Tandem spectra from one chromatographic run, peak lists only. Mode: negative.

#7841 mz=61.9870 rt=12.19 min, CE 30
# Large (>40%)
61.9870

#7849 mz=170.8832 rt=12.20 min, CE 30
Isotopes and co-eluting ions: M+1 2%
# Large (>40%)
124.8901
# Medium (10-40%)
61.9871

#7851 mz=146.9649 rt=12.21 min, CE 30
# Large (>40%)
61.9870

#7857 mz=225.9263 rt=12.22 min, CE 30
# Large (>40%)
61.9870 225.9264

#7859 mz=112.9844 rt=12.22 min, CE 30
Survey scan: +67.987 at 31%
# Large (>40%)
55.3480 64.7219 68.9944 72.4650 77.2355 89.8343

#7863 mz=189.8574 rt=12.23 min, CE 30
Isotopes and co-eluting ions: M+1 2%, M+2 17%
# Large (>40%)
143.8641 161.8749
# Medium (10-40%)
61.9870 189.8575

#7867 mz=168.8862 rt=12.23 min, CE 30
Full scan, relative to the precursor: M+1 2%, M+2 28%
# Large (>40%)
122.8931
# Small (<10%)
61.9870

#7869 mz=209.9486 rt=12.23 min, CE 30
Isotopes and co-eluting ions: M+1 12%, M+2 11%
# Large (>40%)
61.9870 209.9487

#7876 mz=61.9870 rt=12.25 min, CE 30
# Large (>40%)
61.9870

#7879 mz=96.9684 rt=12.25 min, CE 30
# Large (>40%)
78.9578
# Medium (10-40%)
96.9682

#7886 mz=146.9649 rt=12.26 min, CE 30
# Large (>40%)
61.9870

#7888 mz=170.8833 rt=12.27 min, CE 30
# Large (>40%)
124.8901
# Small (<10%)
61.9871

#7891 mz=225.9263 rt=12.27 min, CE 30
# Large (>40%)
61.9870 225.9264

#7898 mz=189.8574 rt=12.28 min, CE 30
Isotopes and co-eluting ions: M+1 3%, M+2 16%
# Large (>40%)
143.8642 161.8749
# Medium (10-40%)
61.9870 189.8577

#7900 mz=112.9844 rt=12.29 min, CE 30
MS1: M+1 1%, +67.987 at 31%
# Large (>40%)
57.8480 58.8251 68.9946 83.3739 88.3907

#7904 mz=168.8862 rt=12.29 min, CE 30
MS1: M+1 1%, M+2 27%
# Large (>40%)
122.8930
# Small (<10%)
61.9870

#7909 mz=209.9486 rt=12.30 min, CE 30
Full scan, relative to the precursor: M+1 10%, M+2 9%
# Large (>40%)
61.9870 209.9486

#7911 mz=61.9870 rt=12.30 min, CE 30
# Large (>40%)
61.9870

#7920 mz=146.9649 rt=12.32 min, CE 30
# Large (>40%)
61.9870

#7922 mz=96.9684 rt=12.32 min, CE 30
# Large (>40%)
78.9578
# Medium (10-40%)
96.9680

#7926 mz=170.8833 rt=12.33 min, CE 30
# Large (>40%)
124.8901
# Small (<10%)
61.9870

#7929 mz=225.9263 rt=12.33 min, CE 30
# Large (>40%)
61.9870 225.9264

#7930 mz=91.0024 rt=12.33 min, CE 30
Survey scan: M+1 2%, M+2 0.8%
# Large (>40%)
52.1278 63.1571 65.8509

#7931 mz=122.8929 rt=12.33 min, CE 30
# Large (>40%)
122.8931
# Medium (10-40%)
92.7177
# Small (<10%)
64.1948 74.1665

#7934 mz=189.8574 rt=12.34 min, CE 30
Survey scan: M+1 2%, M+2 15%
# Large (>40%)
143.8642 161.8749
# Medium (10-40%)
61.9870 189.8574

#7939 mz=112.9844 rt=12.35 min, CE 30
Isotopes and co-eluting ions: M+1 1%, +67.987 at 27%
# Large (>40%)
51.8898 68.9946 91.8536

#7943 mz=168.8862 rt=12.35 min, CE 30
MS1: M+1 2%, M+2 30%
# Large (>40%)
122.8931
# Small (<10%)
61.9870

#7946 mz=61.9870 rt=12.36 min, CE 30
# Large (>40%)
61.9870

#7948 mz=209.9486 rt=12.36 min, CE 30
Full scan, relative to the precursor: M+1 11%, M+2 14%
# Large (>40%)
61.9870 209.9487

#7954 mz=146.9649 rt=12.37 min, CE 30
# Large (>40%)
61.9870

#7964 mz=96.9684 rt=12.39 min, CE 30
# Large (>40%)
78.9578
# Medium (10-40%)
96.9682

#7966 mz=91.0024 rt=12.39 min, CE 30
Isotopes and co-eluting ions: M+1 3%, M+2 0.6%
# Large (>40%)
73.0095 82.3491

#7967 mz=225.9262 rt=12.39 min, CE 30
# Large (>40%)
61.9870 225.9263

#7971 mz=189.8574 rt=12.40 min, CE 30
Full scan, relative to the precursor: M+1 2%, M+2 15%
# Large (>40%)
143.8641 161.8748
# Medium (10-40%)
61.9870 189.8574

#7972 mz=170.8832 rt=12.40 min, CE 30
# Large (>40%)
124.8900
# Small (<10%)
61.9870

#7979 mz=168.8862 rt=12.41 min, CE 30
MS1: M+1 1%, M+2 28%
# Large (>40%)
122.8931
# Small (<10%)
61.9870

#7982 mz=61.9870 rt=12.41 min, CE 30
# Large (>40%)
61.9870

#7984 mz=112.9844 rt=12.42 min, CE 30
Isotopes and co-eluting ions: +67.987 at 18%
# Large (>40%)
68.9942 84.2590

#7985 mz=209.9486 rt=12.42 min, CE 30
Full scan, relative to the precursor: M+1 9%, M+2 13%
# Large (>40%)
61.9870 209.9488

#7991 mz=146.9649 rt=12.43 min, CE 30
# Large (>40%)
61.9870

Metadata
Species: Arabidopsis thaliana
MS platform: Thermo Q Exactive HF hybrid Orbitrap
This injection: material: plant tissue; method: HILIC amide, negative mode
Data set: Arabidopsis Nit1 knockout metabolomics
